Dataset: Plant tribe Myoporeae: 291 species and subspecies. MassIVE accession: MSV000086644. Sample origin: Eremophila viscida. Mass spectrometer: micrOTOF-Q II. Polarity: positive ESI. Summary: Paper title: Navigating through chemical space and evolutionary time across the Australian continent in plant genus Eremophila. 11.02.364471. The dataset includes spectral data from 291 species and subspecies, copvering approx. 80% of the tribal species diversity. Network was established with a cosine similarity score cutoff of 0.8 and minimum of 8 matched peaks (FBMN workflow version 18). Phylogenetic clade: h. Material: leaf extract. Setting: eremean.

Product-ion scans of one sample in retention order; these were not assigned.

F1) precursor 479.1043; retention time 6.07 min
strong (>30%): 317.068
medium (5-30%): 325.094 318.067 163.040
weak (<5%): 164.042

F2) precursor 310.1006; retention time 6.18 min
strong (>30%): 162.056 134.061 131.049
medium (5-30%): 264.133 181.066 180.069 163.054 135.064 121.104 103.054
weak (<5%): 165.046 132.058

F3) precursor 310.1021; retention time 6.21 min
strong (>30%): 162.054 134.060 131.047
medium (5-30%): 180.114 180.067 163.041 147.048 135.066 133.050 103.054 95.015

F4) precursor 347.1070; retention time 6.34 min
strong (>30%): 131.048
medium (5-30%): 163.040 135.044 132.054 107.050 103.054
weak (<5%): 153.058 142.034 136.053 86.055 80.055 79.053

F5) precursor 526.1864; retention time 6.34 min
strong (>30%): 163.037 131.049
medium (5-30%): 347.107 311.092 181.052 149.060 135.045 132.052
weak (<5%): 348.116 329.105 145.050 111.051 107.048 85.027

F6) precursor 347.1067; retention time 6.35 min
strong (>30%): 131.049
medium (5-30%): 163.040 135.044 132.053 107.051 103.055
weak (<5%): 181.053 153.053 149.057 79.053 77.039

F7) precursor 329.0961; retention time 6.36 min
strong (>30%): 131.049
medium (5-30%): 181.052 163.041 135.045 132.052 103.056 79.053
weak (<5%): 107.049 77.040

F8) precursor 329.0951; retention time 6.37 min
strong (>30%): 131.049
medium (5-30%): 163.043 135.043 132.052 107.048 103.055 79.053
weak (<5%): 181.051 164.046 77.039

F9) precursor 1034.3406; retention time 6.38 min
strong (>30%): 526.194 509.163 347.115 329.103
medium (5-30%): 527.185 510.187 491.161 473.162 348.117 330.102 311.095 181.051 163.039 131.050

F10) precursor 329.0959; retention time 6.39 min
strong (>30%): 131.050
medium (5-30%): 181.050 163.040 135.043 132.052 107.049 103.055
weak (<5%): 79.055 77.038

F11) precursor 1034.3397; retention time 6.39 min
strong (>30%): 526.193 509.161 347.111 329.102
medium (5-30%): 527.192 510.180 491.149 473.147 348.117 330.108 311.091 181.049 163.041
weak (<5%): 131.048

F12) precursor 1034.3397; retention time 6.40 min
strong (>30%): 526.195 509.162 347.115 329.102
medium (5-30%): 527.197 510.168 491.154 473.155 348.115 330.105 311.089 181.047 163.036 131.051

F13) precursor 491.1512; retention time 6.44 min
strong (>30%): 163.039 131.051
medium (5-30%): 325.122 311.099 181.066 164.040 153.055 135.042 132.054 109.024 107.052 99.056

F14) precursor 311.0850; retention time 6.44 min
strong (>30%): 180.065 131.050
medium (5-30%): 182.062 181.064 147.045 135.044 134.057 132.052 107.049 103.054
weak (<5%): 163.038 133.051 119.046 77.037

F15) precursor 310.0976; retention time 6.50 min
strong (>30%): 180.066 147.043 131.050
medium (5-30%): 181.065 148.050 134.059 119.046 107.049 103.053 91.054
weak (<5%): 163.040 135.045 132.050 73.027

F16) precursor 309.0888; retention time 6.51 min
strong (>30%): 180.067 147.044
medium (5-30%): 181.058 163.033 162.054 148.046 134.058 131.049 119.050 103.055 97.027 91.053
weak (<5%): 135.042 107.050

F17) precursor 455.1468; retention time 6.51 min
strong (>30%): 147.044 85.028
medium (5-30%): 309.105 148.045 129.055 75.044 71.050
weak (<5%): 184.087

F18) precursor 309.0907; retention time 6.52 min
strong (>30%): 180.064 147.044
medium (5-30%): 181.064 148.052 131.050 119.048
weak (<5%): 165.062 163.042 134.060 109.026 97.028 91.054 83.085 69.034

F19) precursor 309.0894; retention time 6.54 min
strong (>30%): 147.044
medium (5-30%): 180.067 148.049 131.046 119.050 97.029
weak (<5%): 165.053 163.034 135.045 103.054 91.052 85.027 81.031 69.032

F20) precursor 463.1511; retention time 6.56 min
strong (>30%): 147.044
medium (5-30%): 309.095 303.047 288.058 287.054 163.043 148.046 137.060 97.028

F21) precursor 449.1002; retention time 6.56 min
strong (>30%): 287.055
medium (5-30%): 288.061 272.061 271.060
weak (<5%): 273.065

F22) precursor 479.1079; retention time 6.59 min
strong (>30%): 317.067
medium (5-30%): 318.220 318.074 302.039 181.051 163.036 145.047 91.053 85.027
weak (<5%): 163.078

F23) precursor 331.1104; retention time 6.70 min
strong (>30%): 131.050
medium (5-30%): 165.060 137.056 132.054 123.045 119.051 109.065 103.052 91.055 81.068 77.038
weak (<5%): 92.058

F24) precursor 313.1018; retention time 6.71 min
strong (>30%): 131.049
medium (5-30%): 165.055 132.052 109.063 103.054 77.040
weak (<5%): 157.136 121.060 119.049 91.055

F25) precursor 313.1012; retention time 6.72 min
strong (>30%): 131.049
medium (5-30%): 132.054 103.054
weak (<5%): 165.057 119.049 91.055

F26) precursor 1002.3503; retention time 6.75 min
strong (>30%): 331.116 313.108
medium (5-30%): 494.170 493.254 493.171 332.122 314.107 165.057 131.048
weak (<5%): 511.219 510.192 475.161 333.117 183.071

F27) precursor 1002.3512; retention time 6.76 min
strong (>30%): 331.118 313.106
medium (5-30%): 510.207 493.177 332.120 314.116 165.056 131.049
weak (<5%): 511.199 494.240 494.176 333.134 315.109 183.066

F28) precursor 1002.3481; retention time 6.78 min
strong (>30%): 331.120 313.108
medium (5-30%): 510.190 494.177 493.167 332.118 314.110 313.190 165.052 131.051
weak (<5%): 333.119 183.070

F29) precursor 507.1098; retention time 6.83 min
strong (>30%): 331.082 131.050
medium (5-30%): 333.090 332.085 313.100 165.052 163.057
weak (<5%): 507.104 347.076 149.057 147.049 137.056 91.053 69.034

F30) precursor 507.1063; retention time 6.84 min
strong (>30%): 331.084 131.048
medium (5-30%): 332.083 313.106 165.056 149.059 137.059
weak (<5%): 333.080 326.221 313.156 183.064 163.040 119.048 103.055

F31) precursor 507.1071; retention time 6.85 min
strong (>30%): 331.081 131.049
medium (5-30%): 332.087 165.058
weak (<5%): 507.105 347.115 313.110 181.061 85.033

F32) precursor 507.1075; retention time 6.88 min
strong (>30%): 331.081
medium (5-30%): 332.084 131.049
weak (<5%): 333.086 331.211 165.054

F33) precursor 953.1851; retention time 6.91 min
strong (>30%): 477.101
medium (5-30%): 507.114 479.176 479.119 478.110 326.123 305.145
weak (<5%): 163.036

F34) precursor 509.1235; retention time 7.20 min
strong (>30%): 347.076
medium (5-30%): 380.683 348.095 333.076 332.099 331.079 196.055 177.058 147.057 131.048 85.025

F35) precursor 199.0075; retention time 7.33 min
strong (>30%): 127.012 125.015 118.042 107.048 79.054 77.039
medium (5-30%): 154.993 153.008 152.003 95.050 91.055 90.045 89.041 74.999

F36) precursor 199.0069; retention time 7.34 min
strong (>30%): 125.016 118.042 107.049 79.054 77.038
medium (5-30%): 153.009 135.045 127.017 119.047 105.043 95.049 91.057 90.045 89.039

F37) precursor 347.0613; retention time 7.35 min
strong (>30%): 131.049
medium (5-30%): 181.003 163.039 132.053 103.054
weak (<5%): 183.002 164.040 153.006 150.026 107.048

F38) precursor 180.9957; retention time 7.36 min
strong (>30%): 125.014 118.040 89.038
medium (5-30%): 152.006 145.027 127.013 125.143 98.999 90.043

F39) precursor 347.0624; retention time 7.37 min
strong (>30%): 131.049
medium (5-30%): 181.006 163.039 132.053 103.054
weak (<5%): 311.106 183.003 150.031 135.046

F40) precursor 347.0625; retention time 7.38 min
strong (>30%): 131.049
medium (5-30%): 181.005 163.039 132.054 103.054
weak (<5%): 183.003

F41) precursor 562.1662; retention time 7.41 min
strong (>30%): 201.013 199.016
medium (5-30%): 217.029 200.020 163.038 131.049 107.049
weak (<5%): 349.064 293.101 181.004 153.008 149.059 135.045 108.054

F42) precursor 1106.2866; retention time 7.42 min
strong (>30%): 365.082 347.072 217.028 199.017
medium (5-30%): 564.172 562.168 545.207 545.139 367.072 366.086 349.070 348.069 219.026 201.012

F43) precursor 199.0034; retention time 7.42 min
strong (>30%): 125.016 118.041 107.050 89.039 79.054 77.039
medium (5-30%): 153.009 135.043 127.009 105.045 99.004 95.049 90.043 80.058

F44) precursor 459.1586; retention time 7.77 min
strong (>30%): 149.058 131.048 121.064 103.054
medium (5-30%): 297.117 132.055 122.085 104.055 93.071
weak (<5%): 223.142 79.051

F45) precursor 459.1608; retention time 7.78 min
strong (>30%): 149.060 131.049 121.064 103.055
medium (5-30%): 297.113 132.052 122.070 104.061 93.071 85.028 79.052
weak (<5%): 279.099 122.097 77.036

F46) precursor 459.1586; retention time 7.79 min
strong (>30%): 149.059 131.049 121.065 103.054
medium (5-30%): 279.098 150.064 122.067 104.056 93.070 91.055
weak (<5%): 145.050 132.053 127.043 77.036

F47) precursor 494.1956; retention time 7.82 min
strong (>30%): 279.105 149.060 131.050 121.065 103.054
medium (5-30%): 297.116 280.102 150.063 132.057 122.068 93.071 79.054
weak (<5%): 149.117 85.032

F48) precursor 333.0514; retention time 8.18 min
strong (>30%): 333.056 318.036
medium (5-30%): 320.056 319.037 314.191 175.982

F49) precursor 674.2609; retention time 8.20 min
strong (>30%): 167.072 149.059
medium (5-30%): 325.108 168.079 163.058 145.048 121.063
weak (<5%): 491.172 329.129 150.063

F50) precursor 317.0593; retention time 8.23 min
strong (>30%): 302.043
medium (5-30%): 303.044 253.192 165.097 163.121 145.101
weak (<5%): 173.145 163.069 155.081

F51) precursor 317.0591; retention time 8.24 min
strong (>30%): 317.063 302.041
medium (5-30%): 303.046
weak (<5%): 299.056 274.046 273.246 271.057 201.124 199.194 168.004

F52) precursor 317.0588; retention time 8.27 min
strong (>30%): 302.042
medium (5-30%): 303.046
weak (<5%): 168.006

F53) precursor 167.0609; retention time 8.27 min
strong (>30%): 93.070 91.054 77.038
medium (5-30%): 149.058 131.045 121.066 107.047 105.044 95.049 92.056 81.034 79.055 78.044 65.038

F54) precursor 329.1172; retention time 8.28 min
strong (>30%): 167.070 149.059 121.064 93.070
medium (5-30%): 168.073 122.070 95.083 91.055 85.028 77.036
weak (<5%): 303.050 150.061 94.073 81.034

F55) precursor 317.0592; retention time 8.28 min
strong (>30%): 302.042
medium (5-30%): 303.047
weak (<5%): 304.044 168.005

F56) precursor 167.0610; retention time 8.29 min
strong (>30%): 93.070 91.055 77.038
medium (5-30%): 149.059 121.064 105.045 103.056 95.050 95.012 92.057 81.033 79.054 78.043 65.040

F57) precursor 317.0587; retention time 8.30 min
strong (>30%): 302.042
medium (5-30%): 303.045
weak (<5%): 304.050 168.004

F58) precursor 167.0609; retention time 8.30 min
strong (>30%): 93.069 91.055 77.039
medium (5-30%): 121.064 105.046 103.056 95.049 92.058 81.034 79.054 78.044 65.038
weak (<5%): 95.015 94.075

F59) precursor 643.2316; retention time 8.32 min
strong (>30%): 167.070 149.060
medium (5-30%): 311.117 168.075 150.063 121.063 93.069
weak (<5%): 329.144 131.044

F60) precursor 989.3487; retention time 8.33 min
strong (>30%): 329.123 167.070
medium (5-30%): 491.183 330.127 297.109 168.072 149.060
weak (<5%): 625.222 495.176 492.162 478.185 331.129 311.112 298.116

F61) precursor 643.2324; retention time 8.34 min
strong (>30%): 167.072 149.060
medium (5-30%): 311.109 168.076 150.064 121.064
weak (<5%): 329.120 312.113 298.130 297.113 131.055

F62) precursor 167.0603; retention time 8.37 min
strong (>30%): 93.070 91.054 77.038
medium (5-30%): 121.094 121.065 105.041 103.054 95.049 95.012 92.060 81.034 79.051 78.044
weak (<5%): 149.058

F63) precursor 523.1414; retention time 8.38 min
strong (>30%): 523.145 361.092
medium (5-30%): 384.032 369.042 362.094 353.029 327.287 167.069 149.056

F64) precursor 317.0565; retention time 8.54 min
strong (>30%): 302.043
medium (5-30%): 303.044 301.036 274.047
weak (<5%): 287.225 228.043 145.104 137.025 107.086

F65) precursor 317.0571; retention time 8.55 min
strong (>30%): 302.043
medium (5-30%): 303.046 301.035
weak (<5%): 285.033 274.054 171.135 153.016 149.137 107.085 105.064 99.045 93.070 81.068 69.083

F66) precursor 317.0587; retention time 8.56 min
strong (>30%): 302.043
medium (5-30%): 303.047 301.039 274.047

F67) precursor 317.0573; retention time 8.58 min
strong (>30%): 302.042
medium (5-30%): 303.045
weak (<5%): 304.045 301.035 274.048

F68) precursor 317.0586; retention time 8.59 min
strong (>30%): 302.043
medium (5-30%): 303.046
weak (<5%): 301.033 274.044

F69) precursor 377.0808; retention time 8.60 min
strong (>30%): 289.071 261.075 257.042 183.029 179.033
medium (5-30%): 317.071 302.034 290.070 258.047 225.041 197.043 184.036 180.037 123.044

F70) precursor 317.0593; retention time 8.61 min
strong (>30%): 302.042
medium (5-30%): 303.045
weak (<5%): 301.036 274.048

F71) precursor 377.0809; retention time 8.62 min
strong (>30%): 289.070 261.076 183.029
medium (5-30%): 335.078 317.066 302.041 290.072 262.076 257.044 225.037 184.033 179.034 168.004 123.045

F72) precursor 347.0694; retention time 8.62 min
strong (>30%): 259.060 231.063 153.019 149.023
medium (5-30%): 305.065 287.059 260.061 241.044 195.031 161.023 154.022 150.030 123.043
weak (<5%): 260.104

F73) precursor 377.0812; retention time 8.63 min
strong (>30%): 317.066 289.072 261.075 257.047 183.029 179.034
medium (5-30%): 335.077 318.067 302.045 290.074 262.083 225.039 184.034 123.043

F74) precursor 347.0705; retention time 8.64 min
strong (>30%): 287.056 259.062 231.067 153.017 149.022
medium (5-30%): 305.064 260.062 241.048 232.071 203.030 195.026 167.031 154.021 123.045

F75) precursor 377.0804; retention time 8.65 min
strong (>30%): 289.071 261.076 257.045 183.029 179.035
medium (5-30%): 318.069 317.065 302.041 290.074 262.079 258.052 225.040 184.031 123.044

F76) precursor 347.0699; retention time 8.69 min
strong (>30%): 332.052 331.045 314.045 287.055 259.061 231.066 153.018 149.023
medium (5-30%): 333.058 317.033 297.037 289.036 195.030 123.044

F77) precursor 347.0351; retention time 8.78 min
strong (>30%): 332.052 331.044 314.042 297.038 289.033
medium (5-30%): 333.056 318.034 317.028 315.049 313.034 302.040 290.037 286.049
weak (<5%): 298.044

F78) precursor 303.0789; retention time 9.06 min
strong (>30%): 183.029
medium (5-30%): 184.030 169.005 168.006 148.057 147.113 147.043 112.013
weak (<5%): 221.086

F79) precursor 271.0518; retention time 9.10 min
strong (>30%): 153.016
medium (5-30%): 119.044

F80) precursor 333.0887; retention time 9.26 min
strong (>30%): 197.046
medium (5-30%): 198.049 182.023 163.039 161.130
weak (<5%): 215.224 187.153 164.039 146.109 145.100 143.092 137.031 117.096 109.099

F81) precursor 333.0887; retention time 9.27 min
strong (>30%): 197.044
medium (5-30%): 198.048 182.020 163.037
weak (<5%): 197.126 183.027 179.055 165.014 159.116 137.053 137.025 135.118 95.079 81.070

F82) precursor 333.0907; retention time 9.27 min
strong (>30%): 197.044
medium (5-30%): 198.048 182.024 163.039
weak (<5%): 315.087 205.092 183.025 164.009 160.118 136.010 117.034 109.100

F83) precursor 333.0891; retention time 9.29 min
strong (>30%): 197.044
medium (5-30%): 198.049 182.021 163.038
weak (<5%): 164.023 159.124 136.019 123.049

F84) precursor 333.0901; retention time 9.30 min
strong (>30%): 197.044
medium (5-30%): 182.019 163.038
weak (<5%): 317.091 315.186 224.062 198.053 164.038 164.013 151.078 150.105 136.019

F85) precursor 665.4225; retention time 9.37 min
strong (>30%): 319.227 302.220 301.218 273.222
medium (5-30%): 320.234 293.181 275.166 274.226 255.208 145.100
weak (<5%): 303.225 276.171 131.083 127.112

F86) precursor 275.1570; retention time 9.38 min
strong (>30%): 133.102 107.087 105.070 91.054 81.072
medium (5-30%): 151.043 147.083 145.101 131.086 119.088 109.064 99.043 79.053 67.053

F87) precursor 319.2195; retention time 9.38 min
strong (>30%): 199.150 187.146 171.116 145.100 143.087 133.099 131.087 109.101 105.069
medium (5-30%): 157.102 127.110 107.086 93.070 71.048

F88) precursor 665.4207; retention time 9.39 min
strong (>30%): 319.226 301.217 273.221
medium (5-30%): 320.231 302.219 293.175 275.167 274.224 255.210 145.100 127.113
weak (<5%): 337.239 276.159 256.222

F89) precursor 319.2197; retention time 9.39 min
strong (>30%): 187.148 171.116 145.101 143.086 133.101 131.085 105.070
medium (5-30%): 255.207 159.115 157.102 127.114 95.086 91.054 71.048

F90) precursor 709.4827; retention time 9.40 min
strong (>30%): 319.227 301.215 273.221
medium (5-30%): 320.229 302.224 274.229 255.211
weak (<5%): 337.242 321.229 303.221 256.209 145.102 131.084 127.112

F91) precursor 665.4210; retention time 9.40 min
strong (>30%): 319.226 301.215 273.220
medium (5-30%): 320.227 302.219 293.173 275.165 274.225 256.213 255.211 127.112
weak (<5%): 303.227 294.183 145.102
